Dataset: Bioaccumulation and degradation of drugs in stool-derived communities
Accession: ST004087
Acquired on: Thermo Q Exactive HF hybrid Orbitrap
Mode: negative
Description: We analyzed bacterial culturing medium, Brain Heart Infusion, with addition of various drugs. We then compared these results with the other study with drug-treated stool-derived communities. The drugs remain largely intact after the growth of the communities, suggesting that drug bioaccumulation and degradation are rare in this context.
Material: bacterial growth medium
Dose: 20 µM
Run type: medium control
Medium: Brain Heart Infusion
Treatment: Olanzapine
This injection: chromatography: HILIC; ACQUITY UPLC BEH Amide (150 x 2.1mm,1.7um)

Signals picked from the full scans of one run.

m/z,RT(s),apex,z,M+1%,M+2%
307.030,79,2.5e5,-,-,-
140.985,79,2.1e5,-,-,-
331.655,79,1.9e5,-,-,-
182.824,79,1.8e5,-,-,-
132.054,79,1.8e5,-,-,-
287.705,79,1.7e5,-,-,-
444.181,79,1.7e5,-,-,-
301.769,79,1.6e5,-,-,-
450.188,79,1.5e5,-,-,-
505.167,79,1.4e5,-,-,-
275.981,79,1.4e5,-,-,-
341.136,79,1.3e5,-,-,-
224.763,79,1.3e5,-,-,-
471.246,79,1.3e5,-,-,-
380.146,80,5.4e5,1,20,-
477.199,80,4.4e5,-,-,-
396.096,80,4.4e5,1,18,-
331.012,80,4.2e5,-,-,-
250.739,80,4.1e5,-,-,-
335.110,80,2.5e5,-,-,-
198.038,80,2.4e5,-,-,-
292.691,80,1.8e5,-,-,-
507.165,80,1.8e5,-,-,-
339.120,80,1.5e5,-,-,-
343.014,80,1.4e5,-,-,-
211.975,80,1.3e5,-,-,-
283.978,80,6.5e5,1,13,90
296.686,80,5.3e5,-,-,-
294.689,80,5.3e5,-,-,-
252.737,80,2.9e5,-,-,-
248.741,80,2.1e5,-,-,-
145.050,80,1.9e5,-,-,-
222.765,80,1.7e5,-,-,-
261.109,80,1.6e5,-,-,-
285.708,80,1.5e5,-,-,-
115.920,80,1.1e6,-,-,-
204.051,80,6.0e5,-,-,-
177.040,80,5.6e5,-,-,-
250.057,80,5.1e5,-,-,-
199.108,80,3.8e5,-,-,-
197.093,80,3.1e5,-,-,-
297.028,80,2.3e5,-,-,-
375.605,80,2.2e5,-,-,-
289.012,80,2.0e5,-,-,-
373.607,80,1.9e5,-,-,-
329.657,80,1.7e5,-,-,-
323.014,80,1.6e5,-,-,-
89.009,80,1.6e5,-,-,-
377.603,80,1.5e5,-,-,-
452.086,80,1.3e5,-,-,-
341.016,80,1.3e5,-,-,-
219.077,81,7.3e5,1,16,-
171.041,81,6.2e5,-,-,-
290.136,81,1.3e5,-,-,-
329.014,81,4.4e5,-,-,-
281.998,81,1.5e5,-,-,-
239.004,82,4.3e5,-,-,-
225.067,82,3.1e5,-,-,-
196.061,82,2.2e5,-,-,-
273.109,82,2.2e5,-,-,-
337.004,82,1.5e5,-,-,-
243.099,82,1.0e6,-,-,-
82.953,82,6.9e5,-,-,-
241.002,82,5.4e5,-,-,-
356.146,82,3.4e5,-,-,-
307.012,82,2.5e5,-,-,-
251.023,82,2.0e5,-,-,-
116.920,82,1.8e5,-,-,-
339.002,82,1.7e5,-,-,-
285.065,83,2.8e5,-,-,-
305.014,83,2.1e5,-,-,-
292.013,83,1.4e5,-,-,-
250.091,83,3.5e5,-,-,-
453.200,83,7.4e5,1,24,-
385.173,83,3.9e5,-,-,-
387.189,83,3.5e5,-,-,-
273.071,83,2.6e5,-,-,-
430.147,83,2.5e5,-,-,-
432.163,83,2.3e5,-,-,-
383.146,83,1.4e5,-,-,-
475.183,84,5.2e5,1,26,-
489.199,84,3.1e5,-,-,-
181.098,84,3.1e5,-,-,-
240.028,84,2.6e5,-,-,-
165.066,84,2.2e5,-,-,-
361.125,84,1.4e5,-,-,-
451.184,84,1.2e6,1,24,-
293.136,84,5.1e5,-,-,-
167.001,84,3.6e5,-,-,-
202.018,84,3.1e5,-,-,-
325.013,84,3.0e5,-,-,-
293.076,84,2.6e5,-,-,-
338.110,84,2.5e5,-,-,-
511.183,84,2.2e5,-,-,-
226.085,84,2.0e5,-,-,-
395.146,84,1.7e5,-,-,-
271.094,84,1.3e5,-,-,-
263.071,85,1.2e6,-,-,-
425.241,85,9.9e5,1,24,-
487.184,85,4.0e5,-,-,-
316.151,85,2.4e5,-,-,-
406.162,85,2.1e5,-,-,-
421.173,85,1.8e5,-,-,-
112.964,85,1.8e5,-,-,-
361.162,85,1.7e5,-,-,-
391.136,85,1.3e5,-,-,-
317.007,85,1.3e5,-,-,-
314.115,85,1.3e6,1,21,-
182.996,85,5.9e5,-,-,-
114.019,85,4.1e5,-,-,-
436.184,85,3.3e5,1,36,-
262.039,85,3.2e5,-,-,-
227.109,85,2.4e5,-,-,-
182.057,85,2.2e5,-,-,-
438.200,85,1.7e5,-,-,-
156.058,85,1.6e5,-,-,-
336.130,85,1.5e5,-,-,-
344.146,85,1.3e5,-,-,-
382.162,85,6.5e5,-,-,-
222.974,85,4.6e5,-,-,-
359.146,85,2.6e5,-,-,-
384.178,85,1.9e5,-,-,-
213.088,85,1.7e5,-,-,-
418.162,85,1.4e5,-,-,-
128.959,85,1.3e5,-,-,-
388.188,86,2.5e5,-,-,-
157.061,86,2.1e5,-,-,-
303.083,86,2.1e5,-,-,-
274.130,86,1.5e5,-,-,-
411.225,86,6.4e5,1,24,-
159.046,86,5.3e5,-,-,-
267.109,86,4.0e5,-,-,-
313.141,86,3.6e5,-,-,-
270.099,86,3.2e5,-,-,-
332.021,86,3.1e5,-,-,-
142.050,86,2.9e5,-,-,-
96.008,86,2.4e5,-,-,-
246.065,86,2.3e5,-,-,-
287.994,86,2.2e5,-,-,-
71.013,86,2.1e5,-,-,-
248.078,86,1.8e5,-,-,-
101.933,86,1.7e5,-,-,-
193.036,86,1.5e5,-,-,-
287.033,86,1.5e5,-,-,-
325.184,86,1.5e5,-,-,-
358.199,86,1.4e5,-,-,-
275.095,86,1.4e5,-,-,-
144.923,87,7.0e5,-,-,-
201.088,87,5.9e5,-,-,-
367.162,87,3.6e5,1,23,-
215.973,87,2.8e5,-,-,-
216.051,87,2.8e5,-,-,-
232.975,87,2.3e5,-,-,-
257.078,87,2.2e5,-,-,-
271.021,87,1.8e5,-,-,-
410.160,87,1.7e5,-,-,-
408.145,87,1.6e5,-,-,-
198.077,87,1.6e5,-,-,-
126.066,87,1.5e5,-,-,-
472.184,87,1.3e5,-,-,-
289.039,87,1.3e5,-,-,-
290.125,87,2.6e5,-,-,-
259.094,87,1.7e5,-,-,-
301.997,87,1.3e5,-,-,-
255.099,87,1.3e5,-,-,-
158.050,88,1.8e5,-,-,-
306.120,88,1.5e5,-,-,-
125.046,88,1.0e6,-,-,-
203.082,88,2.3e5,-,-,-
270.059,88,1.4e5,-,-,-
156.061,88,4.5e5,-,-,-
260.114,88,1.8e5,-,-,-
298.104,88,1.7e5,-,-,-
179.034,88,1.5e5,-,-,-
350.147,88,1.3e5,-,-,-
133.078,89,9.7e5,-,-,-
316.107,89,4.4e5,-,-,-
339.123,89,2.7e5,-,-,-
218.026,89,2.0e5,-,-,-
246.088,90,5.0e5,-,-,-
310.120,90,3.9e5,1,27,-
247.044,90,3.8e5,-,-,-
369.131,90,3.5e5,-,-,-
333.083,90,3.1e5,-,-,-
152.035,90,3.0e5,-,-,-
133.056,90,2.7e5,-,-,-
398.193,90,2.5e5,-,-,-
255.026,90,1.9e5,-,-,-
250.030,90,1.6e5,-,-,-
181.061,90,1.5e5,-,-,-
125.035,90,1.3e5,-,-,-
258.062,90,5.0e5,-,-,-
346.115,90,5.0e5,1,17,-
326.049,90,4.9e5,-,-,-
176.082,90,2.6e5,-,-,-
311.169,90,1.4e5,-,-,-
248.033,90,4.3e5,-,-,-
300.073,90,2.0e5,-,-,-
275.052,90,1.5e5,-,-,-
137.035,90,1.4e5,-,-,-
196.072,91,5.7e5,-,-,-
454.183,91,5.4e5,1,22,-
248.023,91,4.2e5,-,-,-
256.838,91,1.8e5,-,-,-
296.042,91,1.4e5,-,-,-
230.050,91,1.3e5,-,-,-
291.200,91,2.0e5,-,-,-
305.216,91,1.6e5,-,-,-
134.046,92,3.1e5,-,-,-
245.045,92,1.7e5,-,-,-
96.959,92,1.5e5,-,-,-
119.034,92,8.1e5,-,-,-
183.041,92,1.4e5,-,-,-
232.939,93,1.5e5,-,-,-
270.066,93,3.9e5,-,-,-
277.184,93,2.7e5,-,-,-
224.104,93,2.6e5,-,-,-
235.926,93,2.4e5,-,-,-
209.066,93,1.5e5,-,-,-
362.092,93,1.4e5,-,-,-
424.176,93,7.3e5,1,19,-
214.108,93,3.4e5,-,-,-
376.181,93,3.0e5,-,-,-
430.220,93,1.6e5,-,-,-
270.110,93,1.4e5,-,-,-
252.948,94,2.1e5,-,-,-
500.226,94,2.1e5,-,-,-
264.088,94,1.9e5,-,-,-
155.046,94,1.7e5,-,-,-
357.080,94,1.6e5,-,-,-
302.092,94,2.6e5,-,-,-
431.161,94,1.5e5,-,-,-
189.033,95,1.0e6,-,-,-
215.103,95,8.5e5,-,-,-
241.055,95,4.1e5,-,-,-
172.061,95,1.1e6,1,9,-
119.058,95,8.3e5,-,-,-
236.056,95,6.2e5,1,14,-
128.071,95,5.0e5,-,-,-
470.161,95,3.0e5,1,30,-
184.043,95,2.9e5,-,-,-
146.045,95,2.5e5,-,-,-
133.057,95,2.1e5,-,-,-
102.948,95,2.0e5,-,-,-
342.026,95,1.5e5,-,-,-
113.007,96,3.2e5,-,-,-
127.000,96,2.8e5,-,-,-
165.019,96,2.3e5,-,-,-
80.964,96,2.1e5,-,-,-
239.015,96,1.6e5,-,-,-
134.075,96,1.5e6,-,-,-
177.022,96,8.7e5,-,-,-
222.063,96,4.1e5,-,-,-
321.109,96,3.6e5,-,-,-
253.093,96,2.8e5,-,-,-
261.079,96,2.6e5,-,-,-
181.017,96,2.5e5,-,-,-
174.022,96,1.8e5,-,-,-
286.061,96,1.8e5,-,-,-
381.116,96,1.7e5,-,-,-
460.230,96,1.6e5,-,-,-
373.163,96,1.4e5,-,-,-
160.061,96,9.8e5,-,-,-
61.987,96,9.3e5,-,-,-
247.063,96,9.1e5,1,13,-
218.960,96,6.3e5,-,-,-
362.150,96,5.4e5,-,-,-
268.105,96,5.3e5,-,-,-
414.188,96,4.3e5,-,-,-
233.028,96,3.4e5,-,-,-
478.186,96,3.3e5,-,-,-
279.093,96,3.1e5,-,-,-
446.215,96,2.9e5,-,-,-
187.022,96,2.5e5,-,-,-
147.026,96,2.5e5,-,-,-
159.007,96,2.4e5,-,-,-
246.067,96,2.4e5,-,-,-
189.040,96,2.3e5,-,-,-
330.052,96,2.1e5,-,-,-
364.146,96,2.0e5,-,-,-
347.146,96,1.9e5,-,-,-
155.011,96,1.4e5,-,-,-
621.326,96,1.4e5,-,-,-
254.089,97,9.8e5,-,-,-
239.077,97,7.1e5,-,-,-
393.134,97,6.9e5,1,28,-
440.166,97,3.7e5,-,-,-
191.001,97,3.6e5,-,-,-
389.168,97,3.2e5,-,-,-
263.104,97,2.3e5,-,-,-
457.231,97,2.0e5,-,-,-
292.996,97,2.0e5,-,-,-
653.352,97,1.6e5,-,-,-
101.024,97,7.9e5,-,-,-
129.019,97,7.5e5,-,-,-
372.160,97,4.0e5,-,-,-
376.174,97,3.8e5,-,-,-
170.023,97,3.7e5,-,-,-
107.035,97,2.4e5,-,-,-
88.011,97,2.2e5,-,-,-
301.012,97,1.4e5,-,-,-
277.096,98,1.0e6,1,17,-
325.081,98,5.9e5,-,-,-
197.042,98,4.3e5,-,-,-
383.144,98,2.1e5,-,-,-
614.287,98,2.1e5,-,-,-
314.136,98,2.0e5,-,-,-
437.241,98,1.7e5,-,-,-
269.005,98,1.5e5,-,-,-
419.150,98,1.5e5,-,-,-
615.289,98,1.4e5,-,-,-
359.136,98,1.3e5,-,-,-
197.129,98,1.5e6,1,9,-
116.034,98,1.1e6,-,-,-
188.056,98,7.5e5,-,-,-
60.279,98,6.6e5,-,-,-
469.231,98,6.5e5,1,27,-
242.116,98,5.9e5,-,-,-
180.052,98,5.2e5,-,-,-
285.055,98,5.1e5,-,-,-
341.045,98,4.5e5,-,-,-
313.131,98,2.5e5,-,-,-
134.484,98,2.3e5,-,-,-
527.182,98,2.1e5,-,-,-
133.611,98,1.9e5,-,-,-
395.077,98,1.9e5,-,-,-
120.811,98,1.9e5,-,-,-
242.175,98,1.8e5,-,-,-
402.188,98,1.7e5,-,-,-
327.078,98,1.6e5,-,-,-
183.077,98,1.6e5,-,-,-
120.814,98,1.6e5,-,-,-
240.071,98,1.5e5,-,-,-
60.280,98,7.1e5,-,-,-
387.050,98,3.8e5,-,-,-
616.299,98,2.4e5,-,-,-
779.294,98,2.0e5,-,-,-
461.087,98,1.8e5,-,-,-
208.028,98,1.6e5,-,-,-
583.172,98,1.5e5,-,-,-
281.025,98,1.3e5,-,-,-
129.038,98,1.3e5,-,-,-
111.019,99,1.3e6,-,-,-
167.055,99,3.8e5,-,-,-
273.109,99,2.9e5,-,-,-
374.172,99,2.8e5,-,-,-
243.044,99,2.0e5,-,-,-
339.096,99,1.6e5,-,-,-
491.214,99,1.3e5,-,-,-
243.135,99,8.7e5,-,-,-
505.229,99,4.0e5,-,-,-
220.098,99,3.8e5,-,-,-
237.007,99,2.1e5,-,-,-
121.297,99,1.7e5,-,-,-
358.162,99,1.7e5,-,-,-
121.299,99,1.4e5,-,-,-
495.118,100,6.8e5,-,-,-
140.035,100,3.5e5,-,-,-
309.107,100,3.3e5,-,-,-
299.016,100,2.0e5,-,-,-
230.078,100,1.3e5,-,-,-
285.019,100,1.3e5,-,-,-
471.173,100,3.8e5,-,-,-
373.089,101,3.1e5,-,-,-
421.093,101,2.7e5,-,-,-
100.003,101,1.9e5,-,-,-
542.226,101,1.7e5,-,-,-
360.998,101,1.5e5,-,-,-
247.056,101,1.5e5,-,-,-
188.998,101,1.3e5,-,-,-
60.766,101,7.8e5,-,-,-
200.056,101,7.2e5,-,-,-
333.094,101,7.1e5,1,16,-
72.268,101,5.3e5,-,-,-
72.266,101,4.3e5,-,-,-
208.061,101,4.1e5,-,-,-
404.131,101,3.8e5,-,-,-
388.993,101,3.8e5,-,-,-
163.070,101,3.6e5,-,-,-
518.225,101,3.4e5,-,-,-
311.050,101,3.3e5,-,-,-
299.034,101,2.9e5,-,-,-
413.183,101,2.7e5,-,-,-
570.242,101,2.4e5,-,-,-
389.062,101,2.4e5,-,-,-
344.074,101,2.2e5,-,-,-
391.136,101,2.2e5,-,-,-
494.122,101,2.1e5,-,-,-
529.125,101,1.9e5,-,-,-
468.076,101,1.9e5,-,-,-
496.122,101,1.8e5,-,-,-
288.109,101,1.8e5,-,-,-
181.036,101,1.7e5,-,-,-
403.077,101,1.7e5,-,-,-
421.068,101,1.4e5,-,-,-
342.987,101,1.2e6,1,15,-
347.073,101,1.2e6,-,-,-
327.024,101,1.2e6,1,14,38
110.024,101,9.4e5,-,-,-
339.064,101,6.4e5,-,-,-
